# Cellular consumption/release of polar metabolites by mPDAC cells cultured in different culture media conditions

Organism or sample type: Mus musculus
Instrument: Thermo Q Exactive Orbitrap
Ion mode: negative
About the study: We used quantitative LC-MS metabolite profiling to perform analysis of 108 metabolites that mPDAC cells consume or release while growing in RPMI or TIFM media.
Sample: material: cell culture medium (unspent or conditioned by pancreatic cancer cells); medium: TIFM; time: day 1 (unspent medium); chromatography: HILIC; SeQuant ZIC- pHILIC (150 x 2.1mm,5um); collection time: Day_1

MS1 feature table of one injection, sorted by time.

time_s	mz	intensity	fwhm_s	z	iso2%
860	123.990	2.2e4	37	-	-
861	94.990	5.4e4	5	-	-
861	135.946	5.2e4	17	-	-
861	94.972	4.1e4	18	-	-
861	172.980	2.5e4	12	-	-
861	414.879	2.4e4	25	-	-
861	94.968	2.2e4	31	-	-
864	94.978	9.5e4	37	-	-
864	124.008	8.8e4	19	-	-
864	484.883	6.3e4	17	-	-
864	408.903	2.3e4	24	-	-
864	562.862	2.0e4	21	-	-
866	77.015	5.1e4	12	-	-
866	135.032	2.4e4	11	-	-
867	94.994	1.4e5	19	-	-
867	159.478	3.7e4	48	-	-
867	293.893	3.1e4	72	-	-
867	137.992	3.0e4	88	-	-
867	211.933	2.5e4	28	-	-
867	311.171	2.1e4	31	-	-
868	172.972	7.0e4	39	-	-
869	294.891	2.3e4	54	-	-
870	398.876	1.9e4	35	-	-
873	234.931	2.9e4	10	-	-
874	116.036	2.0e4	80	-	-
875	136.045	6.7e4	25	-	-
875	154.063	3.0e4	22	-	-
876	178.123	1.2e5	20	-	-
876	423.971	3.1e4	10	-	-
876	83.037	2.2e4	61	-	-
876	154.089	2.0e4	55	-	-
876	403.223	2.0e4	12	-	-
878	136.100	1.5e5	20	-	-
878	94.994	1.5e5	11	-	-
878	241.101	6.0e4	19	-	-
878	285.091	4.7e4	18	-	-
878	180.123	4.4e4	18	-	-
878	115.005	4.2e4	58	-	-
878	359.259	3.7e4	11	-	-
878	175.963	2.1e4	47	-	-
878	662.408	2.0e4	13	-	-
879	381.241	4.7e4	13	-	-
879	136.938	3.6e4	32	-	-
879	143.072	2.2e4	16	-	-
879	184.082	2.0e4	20	-	-
880	201.108	1.7e5	21	-	-
880	172.937	2.3e4	16	-	-
880	221.156	2.1e4	23	-	-
882	263.109	4.4e4	20	-	-
882	112.986	1.9e4	24	-	-
883	156.945	5.6e4	81	-	-
885	307.073	3.9e4	25	-	-
886	94.994	1.6e5	8	-	-
887	94.978	8.7e4	7	-	-
887	172.982	2.3e4	33	-	-
888	104.004	3.5e4	71	-	-
888	369.874	2.3e4	11	-	-
888	154.961	2.0e4	35	-	-
889	94.990	2.9e4	19	-	-
889	637.906	2.7e4	12	-	-
891	423.939	4.5e4	12	-	-
891	172.939	2.3e4	10	-	-
891	159.420	2.2e4	8	-	-
893	144.977	1.9e5	312	-	-
894	94.994	1.6e5	17	-	-
895	194.899	4.0e4	8	-	-
895	116.960	2.3e4	92	-	-
895	523.375	2.1e4	22	-	-
895	134.962	2.0e4	26	-	-
897	865.192	1.9e4	29	-	-
898	553.762	2.3e4	7	-	-
900	291.896	3.2e4	57	-	-
900	423.985	2.2e4	7	-	-
900	467.144	2.0e4	19	-	-
904	94.994	1.4e5	7	-	-
904	348.869	2.3e4	29	-	-
904	133.993	1.9e4	20	-	-
906	159.480	3.2e4	8	-	-
909	194.898	4.7e4	24	-	-
910	197.912	2.2e4	47	-	-
910	474.846	2.2e4	6	-	-
911	428.841	6.5e4	49	-	-
911	157.125	2.3e4	11	-	-
911	272.924	2.3e4	31	-	-
911	159.420	2.0e4	157	-	-
912	94.994	1.5e5	5	-	-
912	351.863	6.5e4	57	-	-
912	94.972	3.9e4	12	-	-
912	193.913	2.6e4	15	-	-
912	171.068	2.4e4	52	-	-
914	98.968	2.7e5	60	-	-
914	274.883	1.2e5	70	-	-
914	94.978	9.6e4	12	-	-
914	447.852	2.4e4	21	-	-
914	865.159	2.1e4	28	-	-
914	88.041	2.0e4	39	-	-
914	216.856	1.9e4	19	-	-
915	340.992	2.0e4	13	-	-
916	352.861	4.3e4	13	-	-
916	194.915	3.8e4	61	-	-
916	446.852	3.8e4	52	-	-
916	334.997	2.2e4	7	-	-
916	412.095	2.0e4	37	-	-
917	275.882	2.2e4	31	-	-
918	94.978	9.2e4	10	-	-
918	662.398	2.2e4	27	-	-
918	865.189	2.1e4	9	-	-
918	114.021	2.1e4	67	-	-
921	273.885	2.7e5	58	-	-
921	114.935	1.1e5	63	-	-
921	270.891	7.3e4	58	-	-
921	118.928	7.2e4	65	-	-
921	368.874	6.0e4	58	-	-
921	143.917	5.1e4	82	-	-
921	99.926	3.4e4	51	-	-
921	215.966	1.9e4	12	-	-
922	117.930	2.5e5	69	1	-
922	290.896	1.6e5	69	-	-
922	115.004	4.0e4	21	-	-
922	637.921	2.5e4	11	-	-
924	94.973	5.4e4	10	-	-
924	194.900	4.7e4	13	-	-
926	350.864	2.6e5	64	-	-
926	94.994	1.6e5	10	-	-
926	423.945	3.8e4	7	-	-
927	124.008	8.5e4	45	-	-
927	136.045	5.2e4	57	-	-
928	172.967	3.9e4	12	-	-
928	246.932	2.3e4	45	-	-
931	112.938	1.3e5	16	-	-
931	523.383	1.9e4	29	-	-
932	172.951	4.1e4	6	-	-
932	176.896	3.4e4	50	-	-
933	143.109	2.4e4	30	-	-
934	94.994	1.7e5	12	-	-
935	172.967	3.4e4	10	-	-
935	159.483	3.1e4	7	-	-
935	423.971	3.0e4	6	-	-
938	94.972	3.9e4	12	-	-
938	865.187	2.1e4	12	-	-
939	172.952	5.0e4	12	-	-
939	107.935	2.1e4	18	-	-
939	212.930	2.0e4	17	-	-
940	662.408	2.0e4	23	-	-
945	94.994	2.0e5	12	-	-
945	498.831	2.5e4	10	-	-
946	277.933	1.9e4	38	-	-
948	865.171	2.3e4	15	-	-
948	523.375	2.0e4	10	-	-
949	423.941	4.3e4	10	-	-
950	172.952	4.6e4	22	-	-
950	637.906	2.7e4	17	-	-
950	252.926	2.6e4	27	-	-
952	238.894	1.8e5	22	-	-
952	118.943	2.3e4	18	-	-
954	193.026	2.1e4	44	-	-
955	260.876	3.6e4	15	-	-
955	158.927	2.0e4	16	-	-
956	172.967	3.0e4	11	-	-
957	318.861	5.1e4	16	-	-
959	423.980	3.0e4	5	-	-
961	115.004	3.4e4	9	-	-
961	563.862	2.9e4	11	-	-
962	104.004	3.9e4	28	-	-
963	130.088	2.1e4	50	-	-
967	136.045	3.5e4	18	-	-
968	423.935	4.0e4	7	-	-
969	115.005	4.0e4	10	-	-
971	423.941	4.4e4	12	-	-
972	398.828	2.2e4	18	-	-
973	331.002	2.1e4	9	-	-
976	637.926	3.0e4	15	-	-
980	115.004	3.3e4	6	-	-
